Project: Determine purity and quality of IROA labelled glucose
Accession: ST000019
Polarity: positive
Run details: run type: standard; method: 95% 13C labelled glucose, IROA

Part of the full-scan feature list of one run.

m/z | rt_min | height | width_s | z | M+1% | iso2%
89.042 | 2.86 | 2.6e7 | 2 | - | - | -
73.065 | 2.90 | 7.7e6 | 22 | - | - | -
84.081 | 2.97 | 1.9e7 | 6 | - | - | -
102.046 | 3.01 | 2.0e7 | 82 | - | - | -
89.042 | 3.04 | 2.5e7 | 3 | - | - | -
84.081 | 3.06 | 1.8e7 | 4 | - | - | -
84.081 | 3.17 | 1.7e7 | 3 | - | - | -
89.042 | 3.17 | 2.7e7 | 2 | - | - | -
89.042 | 3.21 | 2.8e7 | 3 | - | - | -
73.065 | 3.23 | 7.8e6 | 57 | - | - | -
84.081 | 3.25 | 1.8e7 | 3 | - | - | -
89.042 | 3.32 | 2.9e7 | 5 | - | - | -
84.081 | 3.33 | 1.9e7 | 8 | - | - | -
139.982 | 3.40 | 3.5e6 | 265 | - | - | -
89.042 | 3.41 | 2.5e7 | 2 | - | - | -
89.042 | 3.52 | 2.6e7 | 5 | - | - | -
84.081 | 3.53 | 1.7e7 | 4 | - | - | -
84.081 | 3.56 | 1.6e7 | 2 | - | - | -
89.042 | 3.59 | 2.5e7 | 4 | - | - | -
159.969 | 3.64 | 9.5e6 | 30 | - | - | -
89.042 | 3.65 | 2.4e7 | 2 | - | - | -
89.042 | 3.74 | 2.1e7 | 2 | - | - | -
84.081 | 3.75 | 1.7e7 | 7 | - | - | -
84.081 | 3.83 | 1.5e7 | 3 | - | - | -
88.076 | 3.83 | 1.2e7 | 20 | - | - | -
89.042 | 3.86 | 2.1e7 | 1 | - | - | -
89.042 | 3.93 | 2.0e7 | 5 | - | - | -
100.076 | 3.94 | 1.7e7 | 153 | - | - | -
88.076 | 4.00 | 1.2e7 | 13 | - | - | -
89.042 | 4.01 | 1.8e7 | 6 | - | - | -
100.076 | 4.02 | 1.8e7 | 7 | - | - | -
100.076 | 4.07 | 1.9e7 | 1 | - | - | -
73.065 | 4.09 | 5.5e6 | 139 | - | - | -
89.042 | 4.10 | 1.6e7 | 2 | - | - | -
100.076 | 4.12 | 2.0e7 | 3 | - | - | -
90.526 | 4.16 | 1.4e7 | 176 | - | - | -
100.076 | 4.19 | 2.2e7 | 4 | - | - | -
100.076 | 4.22 | 2.3e7 | 2 | - | - | -
100.076 | 4.25 | 2.4e7 | 4 | - | - | -
100.076 | 4.38 | 2.7e7 | 2 | - | - | -
